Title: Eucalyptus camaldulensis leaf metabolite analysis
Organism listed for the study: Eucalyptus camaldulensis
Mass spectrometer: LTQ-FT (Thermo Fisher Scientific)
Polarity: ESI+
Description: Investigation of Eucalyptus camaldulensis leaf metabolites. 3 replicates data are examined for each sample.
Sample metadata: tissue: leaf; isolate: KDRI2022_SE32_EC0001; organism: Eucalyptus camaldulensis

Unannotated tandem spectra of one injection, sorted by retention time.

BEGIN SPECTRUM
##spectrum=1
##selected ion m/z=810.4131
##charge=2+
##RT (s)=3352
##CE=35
mz,Rel. Int.
1359.6014,11
1358.6105,13
1222.5874,45
1221.5820,79
1166.6377,14
1165.5552,100
1164.5437,182
1136.6412,12
1066.5161,39
1065.4943,76
995.4787,24
994.4638,46
801.6603,36
794.0679,34
793.1788,78
788.5446,95
787.8823,116
780.4300,19
737.4680,62
736.6157,999
728.4275,14
727.7573,47
723.0569,81
722.4378,90
681.6830,10
680.5726,189
679.9413,382
671.2633,16
666.5014,76
665.8966,97
626.3076,12
538.3102,20
456.2620,17
439.1819,15
421.2587,13
308.2346,20
END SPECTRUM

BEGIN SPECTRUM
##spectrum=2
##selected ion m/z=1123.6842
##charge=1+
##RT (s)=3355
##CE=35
mz,Rel. Int.
1105.6591,242
1095.6456,34
1066.6123,34
1065.6348,999
1061.7600,14
1037.5957,36
994.5999,78
948.7150,14
898.5205,19
863.5255,25
END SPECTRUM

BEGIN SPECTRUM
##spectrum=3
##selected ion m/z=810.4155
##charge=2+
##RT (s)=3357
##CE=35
mz,Rel. Int.
1222.6205,33
1221.5790,72
1166.6453,12
1165.5786,89
1164.5255,172
1066.5414,35
1065.5146,75
995.4608,19
994.4428,42
801.7872,35
793.9828,27
793.2381,86
788.5651,78
787.9289,121
737.5336,46
736.6093,999
728.4693,15
727.6826,44
723.0306,64
722.3759,72
681.1603,28
680.0823,530
671.1622,13
666.9605,12
666.0866,131
626.3359,13
609.3161,10
555.3834,11
538.3093,15
456.2549,19
439.1907,17
421.2915,12
308.2239,23
END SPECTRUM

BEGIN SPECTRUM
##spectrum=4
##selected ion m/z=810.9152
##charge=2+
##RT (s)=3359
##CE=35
mz,Rel. Int.
1358.5811,11
1223.7271,12
1222.5999,46
1221.5804,74
1166.6766,15
1165.6006,99
1164.5426,173
1066.5010,37
1065.4824,70
995.5009,20
994.4688,34
802.0411,14
801.4150,17
794.0457,33
793.3002,79
788.5829,97
787.9124,112
780.5539,14
737.4469,67
736.5965,999
728.6390,13
727.7825,39
722.7205,160
714.2529,11
680.4562,255
679.8246,297
671.3869,17
667.0678,11
666.1041,157
609.3174,12
555.3652,12
538.2999,16
456.2308,18
439.2829,20
421.3046,11
308.2623,24
END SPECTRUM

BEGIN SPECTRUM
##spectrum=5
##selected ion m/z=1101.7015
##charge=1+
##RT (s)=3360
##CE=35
mz,Rel. Int.
1083.6797,238
1083.0236,10
1073.3035,22
1043.5018,174
988.5250,22
970.3755,40
892.4254,47
891.4242,82
873.3230,14
859.3480,24
834.6641,12
834.0203,23
778.5026,11
745.4386,38
730.3616,17
665.2828,999
647.2527,244
637.4268,21
632.1831,58
607.4266,97
598.4089,21
536.2390,15
535.3492,12
514.2334,24
504.3546,57
486.1812,89
485.3696,138
458.1745,11
391.3302,33
372.2723,22
357.3794,18
339.0933,53
311.2124,16
END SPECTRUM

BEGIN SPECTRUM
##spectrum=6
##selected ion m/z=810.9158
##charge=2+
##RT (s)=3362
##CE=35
mz,Rel. Int.
1358.6842,14
1222.6115,35
1221.5884,79
1166.6886,13
1165.5870,94
1164.5420,173
1136.5979,12
1066.5524,35
1065.4960,82
995.4706,20
994.4590,41
801.6639,32
793.5695,74
792.8348,29
788.5500,96
787.8738,107
780.4454,13
737.3895,69
736.5724,999
728.4889,12
727.7573,41
723.4818,14
722.6263,123
680.5209,236
679.8354,320
671.2912,14
666.9814,10
666.0620,157
626.3787,11
555.3344,14
538.3361,13
456.2238,17
439.2298,15
421.3266,13
308.1884,25
END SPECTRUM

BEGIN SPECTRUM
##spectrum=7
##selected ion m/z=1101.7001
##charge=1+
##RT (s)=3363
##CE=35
mz,Rel. Int.
1083.7207,225
1073.3688,31
1043.5482,174
1042.9304,10
988.3820,27
970.5117,32
922.5586,13
892.3416,54
891.3345,65
875.3517,17
874.2478,21
859.3948,36
834.4052,22
778.3674,12
745.2390,44
730.5889,10
665.2968,999
647.3668,276
637.4960,11
632.3158,22
619.3639,16
607.3519,105
598.2902,18
536.0470,35
514.3339,26
504.1872,49
486.3593,60
485.2820,168
391.3011,25
372.2699,15
357.2548,20
339.1738,63
END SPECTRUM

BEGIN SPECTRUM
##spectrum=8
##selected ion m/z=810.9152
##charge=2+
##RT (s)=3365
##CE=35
mz,Rel. Int.
1223.6746,12
1222.6171,42
1221.5828,74
1166.6023,23
1165.5558,110
1164.5298,177
1066.5154,46
1065.4991,83
995.5091,23
994.5289,41
801.6850,32
794.0769,29
793.3604,70
788.9934,31
788.0919,181
780.3034,19
737.4432,76
736.6085,999
728.6155,14
727.6732,46
723.1362,58
722.4127,115
680.4757,271
679.8226,290
671.2873,14
666.9112,13
666.0728,138
626.4421,13
555.4395,12
538.2824,22
456.2282,21
439.3495,13
421.1949,10
308.2006,25
END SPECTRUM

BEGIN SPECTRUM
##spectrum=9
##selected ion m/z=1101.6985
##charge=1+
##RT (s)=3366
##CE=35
mz,Rel. Int.
1083.5886,337
1073.5598,32
1043.5398,138
988.4640,64
970.5345,55
940.2634,11
892.3807,79
891.3282,58
875.4111,19
874.6936,11
873.4888,17
859.4153,34
834.3685,26
833.5707,14
830.3810,10
778.4969,14
746.4321,13
745.4405,36
730.1334,13
712.4662,17
665.3177,999
647.3744,311
632.2785,46
619.3459,15
607.3157,165
598.1769,24
536.2759,32
514.3637,27
504.3437,32
486.3090,89
485.3025,158
391.3592,36
372.3016,18
357.2188,23
339.3029,60
END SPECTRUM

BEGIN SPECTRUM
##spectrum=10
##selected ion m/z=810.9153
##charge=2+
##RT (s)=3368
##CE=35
mz,Rel. Int.
1222.5817,53
1221.5773,84
1166.6033,19
1165.5657,89
1164.5210,185
1136.5455,12
1066.5225,37
1065.5098,76
995.5193,22
994.4355,43
802.0568,15
801.4232,21
794.0125,32
793.2393,74
788.9248,22
788.0704,184
780.3965,12
737.4448,72
736.5887,999
728.4680,14
727.7526,47
722.6459,151
682.2429,11
680.5409,255
679.8448,335
671.3717,15
667.0909,11
666.1127,157
626.3221,14
609.4611,13
555.3736,13
538.2609,15
456.2036,18
439.2255,17
421.2998,12
308.1950,23
END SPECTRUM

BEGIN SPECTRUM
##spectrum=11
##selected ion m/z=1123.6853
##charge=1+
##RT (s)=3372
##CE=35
mz,Rel. Int.
1106.6165,11
1105.6787,240
1095.6282,40
1066.6672,36
1065.6182,999
1061.8066,14
1037.6766,44
994.5803,69
948.6199,16
898.6414,17
863.5021,23
END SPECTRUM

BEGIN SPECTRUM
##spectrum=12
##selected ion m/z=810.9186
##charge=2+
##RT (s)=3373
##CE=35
mz,Rel. Int.
1358.6602,13
1222.6252,43
1221.5955,68
1166.6482,13
1165.5551,100
1164.5082,168
1136.5541,11
1066.5001,43
1065.5052,64
995.4521,14
994.4255,46
801.7242,39
794.0284,44
793.1135,66
788.9995,16
788.1099,179
780.4013,16
779.2137,12
737.4541,82
736.5961,999
728.5578,16
727.7615,46
723.4381,12
722.6132,154
680.9676,51
680.0380,542
671.2519,12
666.0452,145
626.2925,12
555.3874,12
538.3779,20
456.2831,19
439.1453,13
421.3204,11
364.2798,12
308.2589,23
END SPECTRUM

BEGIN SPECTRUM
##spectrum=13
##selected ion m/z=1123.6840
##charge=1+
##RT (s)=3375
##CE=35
mz,Rel. Int.
1105.6610,241
1095.7512,35
1066.6331,33
1065.6404,999
1061.7749,14
1037.6400,42
994.6069,74
898.5247,18
863.4930,23
END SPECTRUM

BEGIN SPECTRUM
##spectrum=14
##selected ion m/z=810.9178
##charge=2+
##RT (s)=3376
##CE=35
mz,Rel. Int.
1358.6929,14
1222.6123,36
1221.6001,71
1166.5914,14
1165.5692,95
1164.5596,168
1136.5613,11
1066.4817,39
1065.4846,75
995.3940,19
994.4741,32
801.6289,33
794.0749,26
793.2307,84
788.5410,97
787.9012,114
780.4324,11
764.0417,10
737.4515,76
736.5875,999
728.4866,22
727.7015,51
723.1210,68
722.4041,76
714.6217,10
680.5510,221
679.8531,305
671.4633,16
666.1374,128
626.3855,10
538.1877,19
456.2260,22
439.2405,10
421.2513,12
308.2249,26
END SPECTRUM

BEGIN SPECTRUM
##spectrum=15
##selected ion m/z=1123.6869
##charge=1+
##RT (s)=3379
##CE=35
mz,Rel. Int.
1105.6685,228
1095.6475,42
1066.6946,35
1065.6141,999
1061.7843,17
1037.6421,39
994.5681,72
948.5781,13
898.6687,19
863.5514,24
END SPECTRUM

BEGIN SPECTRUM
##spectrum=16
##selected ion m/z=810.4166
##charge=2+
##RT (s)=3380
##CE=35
mz,Rel. Int.
1358.6281,21
1222.5917,72
1221.5717,123
1166.5474,31
1165.5624,163
1164.5299,276
1066.5098,65
1065.5293,124
995.4521,31
994.4375,64
801.5959,55
794.0903,37
793.2091,122
788.5513,166
787.8799,200
780.5016,21
737.0119,707
736.3906,999
728.5433,26
727.6782,91
723.0540,106
722.4119,156
681.6691,16
680.4987,346
679.8625,529
671.0427,20
666.5227,113
665.8603,135
626.4405,15
609.3073,21
555.3347,25
538.3560,28
456.1976,36
439.2149,25
421.2357,17
308.2045,42
END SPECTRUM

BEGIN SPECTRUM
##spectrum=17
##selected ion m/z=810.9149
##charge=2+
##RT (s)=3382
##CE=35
mz,Rel. Int.
1358.6670,18
1223.6096,11
1222.5479,48
1221.5741,76
1166.6587,16
1165.5627,94
1164.5455,169
1066.4990,36
1065.4866,66
995.4782,21
994.4543,39
801.7259,44
794.0174,43
793.1973,85
788.6635,94
787.8934,101
780.2503,18
737.4517,94
736.6283,999
728.0146,45
727.3973,15
723.4879,19
722.5988,141
681.7250,11
680.4985,247
679.8477,355
671.6534,19
666.9471,23
666.0800,151
658.0629,10
626.3451,12
555.2811,13
538.4226,16
456.2964,25
439.2072,12
308.2498,21
END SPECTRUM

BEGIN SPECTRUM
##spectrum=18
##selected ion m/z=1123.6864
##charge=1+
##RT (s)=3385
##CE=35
mz,Rel. Int.
1105.6631,250
1095.7434,38
1066.7256,41
1065.6499,999
1061.7626,20
1037.6228,40
994.6066,73
948.7596,17
898.6870,15
863.4628,24
END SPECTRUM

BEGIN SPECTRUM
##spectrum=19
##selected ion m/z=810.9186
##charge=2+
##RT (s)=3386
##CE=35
mz,Rel. Int.
1358.6854,12
1223.6829,10
1222.6346,51
1221.5385,69
1166.6708,18
1165.5729,90
1164.5354,174
1136.5500,11
1066.5640,43
1065.5288,85
995.5258,18
994.5014,42
801.6694,45
794.2670,12
793.5189,75
792.8080,32
788.9747,22
788.1491,170
780.4665,17
737.4536,81
736.5892,999
728.0502,42
727.4073,20
723.5927,12
722.6389,145
681.6930,13
680.9519,53
680.0496,583
671.1469,13
666.1177,147
555.3583,17
538.3264,19
456.2862,24
439.3088,14
421.3295,12
308.1367,33
END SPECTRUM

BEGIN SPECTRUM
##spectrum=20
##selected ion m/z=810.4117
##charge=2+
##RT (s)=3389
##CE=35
mz,Rel. Int.
1358.7997,20
1222.5968,41
1221.5747,75
1181.5394,13
1165.5861,81
1164.5498,209
1066.6396,29
1065.4824,90
995.6044,11
994.4549,43
801.6676,14
793.5527,84
792.8203,28
788.0818,178
780.2827,14
763.8914,11
736.5008,999
727.7560,68
722.5466,169
681.3044,11
679.9995,572
671.2936,16
665.9921,160
555.3083,11
538.3367,16
456.2079,20
439.1592,15
421.2378,10
308.1368,18
END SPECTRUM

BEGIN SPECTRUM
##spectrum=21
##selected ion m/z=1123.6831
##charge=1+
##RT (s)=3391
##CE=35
mz,Rel. Int.
1106.8397,11
1105.6801,248
1095.6782,36
1066.6235,38
1065.6396,999
1061.7739,14
1037.5784,38
994.5933,65
948.6543,17
898.5356,16
863.6077,25
END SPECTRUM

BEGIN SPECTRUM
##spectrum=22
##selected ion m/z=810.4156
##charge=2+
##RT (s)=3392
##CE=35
mz,Rel. Int.
1358.7455,15
1223.6718,15
1222.6427,44
1221.5591,74
1166.6251,20
1165.5748,85
1164.5530,133
1066.5569,34
1065.5127,83
995.5000,19
994.5117,32
801.6474,33
794.0315,29
793.1314,76
788.5021,108
787.8908,104
780.3627,12
779.4566,14
736.6667,999
728.5253,14
727.8313,45
723.4357,15
722.6243,135
680.4518,279
679.8461,258
666.0936,132
609.3322,11
555.2692,14
538.2672,19
533.3948,12
456.2492,17
439.2378,14
308.2693,30
END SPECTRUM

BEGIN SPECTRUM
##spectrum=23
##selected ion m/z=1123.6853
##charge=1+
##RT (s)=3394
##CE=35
mz,Rel. Int.
1105.6842,248
1095.6423,35
1066.6398,40
1065.6218,999
1061.7878,15
1037.6208,38
994.5345,72
948.7004,13
898.5352,16
863.4625,21
END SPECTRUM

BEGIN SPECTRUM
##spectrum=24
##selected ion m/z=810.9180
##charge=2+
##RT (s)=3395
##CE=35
mz,Rel. Int.
1358.7720,12
1222.5538,50
1221.5778,74
1166.5909,16
1165.5778,88
1164.5006,165
1066.5134,33
1065.5122,80
995.5174,20
994.4505,38
801.7135,36
794.2224,25
793.1975,78
789.0335,14
788.1529,180
780.4539,10
737.4587,96
736.6000,999
728.1304,43
727.4544,24
722.6683,135
682.2103,10
680.4955,234
679.8911,338
671.2824,14
666.9710,11
666.1276,156
626.3466,13
611.5183,14
609.3565,11
555.3934,18
538.4425,18
456.3126,17
439.0891,21
308.2213,26
290.2174,11
END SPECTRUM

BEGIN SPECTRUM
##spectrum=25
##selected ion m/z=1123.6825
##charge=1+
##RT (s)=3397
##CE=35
mz,Rel. Int.
1106.6420,11
1105.6592,239
1095.6693,34
1066.6237,31
1065.6156,999
1061.7957,15
1037.6321,41
994.7174,62
948.6598,14
898.5684,16
863.4827,26
END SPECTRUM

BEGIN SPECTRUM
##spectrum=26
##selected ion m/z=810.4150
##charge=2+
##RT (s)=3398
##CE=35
mz,Rel. Int.
1358.6168,13
1222.5796,42
1221.5981,82
1166.6968,14
1165.5852,90
1164.5168,169
1066.5278,29
1065.5220,75
995.5244,22
994.4683,43
801.7989,42
793.6627,66
792.8461,29
788.5208,104
787.9111,115
780.4565,14
779.6014,15
737.4678,104
736.5779,999
728.0970,45
727.4345,27
722.7209,133
680.4738,283
679.8450,291
671.2386,17
667.0005,14
666.0745,146
626.4190,11
555.2880,12
538.4134,12
456.2488,19
439.2896,13
421.3716,15
308.2556,21
END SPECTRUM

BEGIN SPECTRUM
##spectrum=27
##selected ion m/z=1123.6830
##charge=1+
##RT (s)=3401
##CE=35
mz,Rel. Int.
1105.6926,252
1095.6444,42
1066.6111,33
1065.6399,999
1061.6908,13
1037.6497,43
994.6017,72
948.5826,15
898.5508,20
863.4667,24
END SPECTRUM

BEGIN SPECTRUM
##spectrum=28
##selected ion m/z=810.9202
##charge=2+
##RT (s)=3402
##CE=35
mz,Rel. Int.
1359.6583,20
1358.6025,28
1222.6808,96
1221.5500,116
1166.5586,40
1165.5291,178
1164.5259,287
1066.5531,59
1065.4974,155
995.4790,41
994.4602,59
801.7100,73
793.6439,122
792.8068,60
788.6146,179
787.9092,197
737.0104,838
736.3625,999
728.5156,32
727.7204,113
723.4539,38
722.6508,264
680.4949,499
679.8002,558
671.1233,32
666.6331,110
665.8512,153
657.4945,22
626.4938,24
609.3557,23
555.3298,22
538.3859,29
456.2360,33
439.2830,27
421.2468,21
308.1624,35
END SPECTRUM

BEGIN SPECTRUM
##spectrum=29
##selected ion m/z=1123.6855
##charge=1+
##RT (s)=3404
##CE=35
mz,Rel. Int.
1106.7180,11
1105.6743,257
1095.6072,28
1066.6165,38
1065.6301,999
1061.6140,11
1037.6047,42
994.5433,79
948.6224,14
898.6210,16
863.4897,25
END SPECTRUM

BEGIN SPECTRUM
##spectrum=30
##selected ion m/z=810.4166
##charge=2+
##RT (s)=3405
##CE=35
mz,Rel. Int.
1358.5544,11
1222.5776,45
1221.5743,79
1166.6377,19
1165.5690,98
1164.5087,175
1066.4955,40
1065.4850,88
995.4499,16
994.4521,50
801.8182,31
794.0598,35
793.1680,86
788.9942,28
788.1131,182
780.4387,10
737.4648,74
736.5876,999
728.6574,19
727.8214,53
723.5995,13
722.6224,144
681.0584,46
680.0734,536
671.1946,18
666.9554,11
666.0858,152
626.3646,11
609.4117,12
555.3266,15
538.3890,18
456.2980,22
439.1576,19
421.2608,14
308.1980,23
END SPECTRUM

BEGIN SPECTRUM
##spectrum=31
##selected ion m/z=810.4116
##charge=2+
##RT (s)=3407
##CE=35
mz,Rel. Int.
1359.5975,17
1358.5431,20
1222.5907,69
1221.5961,118
1166.5691,26
1165.5760,148
1164.5074,274
1066.5256,52
1065.4434,123
995.5131,24
994.4282,61
801.7000,68
794.0925,46
793.1708,123
789.0167,37
788.0419,301
780.1545,33
737.0261,687
736.4034,999
727.8064,85
723.4548,32
722.6680,206
681.5878,20
680.5071,360
679.8790,503
671.2175,23
666.1345,224
658.0311,20
626.2759,21
609.3466,21
555.3443,21
538.3184,29
456.1335,25
439.2419,22
421.2421,23
308.1606,39
END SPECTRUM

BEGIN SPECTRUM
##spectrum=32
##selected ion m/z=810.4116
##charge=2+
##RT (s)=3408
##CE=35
mz,Rel. Int.
1359.6377,10
1358.7235,13
1222.6782,29
1221.5420,64
1165.6212,82
1164.5376,194
1136.5936,17
1066.4946,39
1065.4852,88
995.4892,14
994.4407,40
801.3213,13
793.8812,13
793.1257,63
788.5528,49
787.9290,119
780.3557,12
736.5472,999
727.9225,33
727.2937,26
722.5657,135
682.4816,10
681.3746,18
680.0154,517
671.7589,10
666.0436,149
626.3531,14
555.3793,12
538.3687,12
456.2715,16
439.2234,12
421.3228,14
308.2106,25
END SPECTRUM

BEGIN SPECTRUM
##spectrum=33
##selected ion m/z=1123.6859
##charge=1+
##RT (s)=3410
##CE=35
mz,Rel. Int.
1106.6677,14
1105.6599,257
1095.6808,32
1066.6394,44
1065.6102,999
1061.7249,17
1037.6771,39
994.5876,74
948.6198,13
898.5537,17
863.4314,22
END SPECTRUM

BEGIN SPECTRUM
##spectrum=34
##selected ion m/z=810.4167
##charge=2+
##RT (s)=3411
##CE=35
mz,Rel. Int.
1358.6525,12
1222.5857,41
1221.5758,68
1166.6316,19
1165.5634,88
1164.5146,154
1136.6101,12
1066.5294,38
1065.5336,77
995.5443,20
994.4551,36
801.7787,34
793.9440,25
793.1832,69
788.9876,22
788.1197,170
780.4071,11
737.4546,73
736.5817,999
728.0828,46
727.4088,18
723.5445,17
722.6192,131
680.5161,220
679.8627,298
666.1542,141
626.3387,10
555.2703,12
538.3026,19
456.2845,13
439.2839,17
421.2998,13
308.3198,24
END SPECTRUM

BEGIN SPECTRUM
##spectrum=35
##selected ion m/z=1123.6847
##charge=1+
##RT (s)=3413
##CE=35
mz,Rel. Int.
1105.6815,251
1095.6777,33
1066.6284,32
1065.6074,999
1061.7059,16
1037.6281,38
994.5847,75
948.5814,13
898.5917,16
863.4730,20
END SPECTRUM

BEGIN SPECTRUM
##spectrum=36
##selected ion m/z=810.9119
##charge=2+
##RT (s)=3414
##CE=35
mz,Rel. Int.
1358.6058,11
1222.6178,47
1221.5251,81
1166.6794,20
1165.5818,83
1164.5166,168
1136.5864,12
1066.4934,45
1065.4675,68
995.4866,18
994.5628,47
801.6898,49
794.0307,37
793.1674,88
788.6878,108
787.8477,103
780.5540,13
737.4683,96
736.5710,999
728.4428,15
727.7007,31
723.4937,21
722.6326,141
680.5200,220
679.8695,336
671.9534,12
671.1391,19
666.0963,157
626.4074,11
609.4668,12
555.3141,12
538.2448,22
456.2761,18
439.1640,14
421.2014,14
308.1727,25
END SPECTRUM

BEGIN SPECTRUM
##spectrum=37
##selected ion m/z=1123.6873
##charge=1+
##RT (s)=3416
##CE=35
mz,Rel. Int.
1106.8086,12
1105.6425,278
1095.6512,38
1066.6801,43
1065.6356,999
1061.6884,12
1037.6089,32
994.5472,73
966.5449,12
948.7391,11
898.4821,18
863.5729,26
END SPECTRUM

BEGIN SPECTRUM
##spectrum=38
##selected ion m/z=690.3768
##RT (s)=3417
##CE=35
mz,Rel. Int.
676.7012,999
675.2521,84
673.3430,63
668.7032,624
646.4100,89
626.3066,120
616.8028,112
614.0041,36
603.1790,254
495.9865,208
395.2443,132
END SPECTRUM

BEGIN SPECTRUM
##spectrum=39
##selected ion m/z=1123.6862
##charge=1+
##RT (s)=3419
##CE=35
mz,Rel. Int.
1106.7561,12
1105.6738,262
1095.6440,36
1066.6404,44
1065.6008,999
1061.7209,15
1037.6506,37
994.5988,78
948.6332,17
898.5438,17
863.6169,23
END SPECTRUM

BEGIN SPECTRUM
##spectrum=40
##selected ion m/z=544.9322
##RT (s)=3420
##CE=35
mz,Rel. Int.
530.8459,999
498.4879,436
452.2674,123
415.4362,228
393.2245,476
369.0440,142
333.3408,224
294.3148,154
199.2516,685
END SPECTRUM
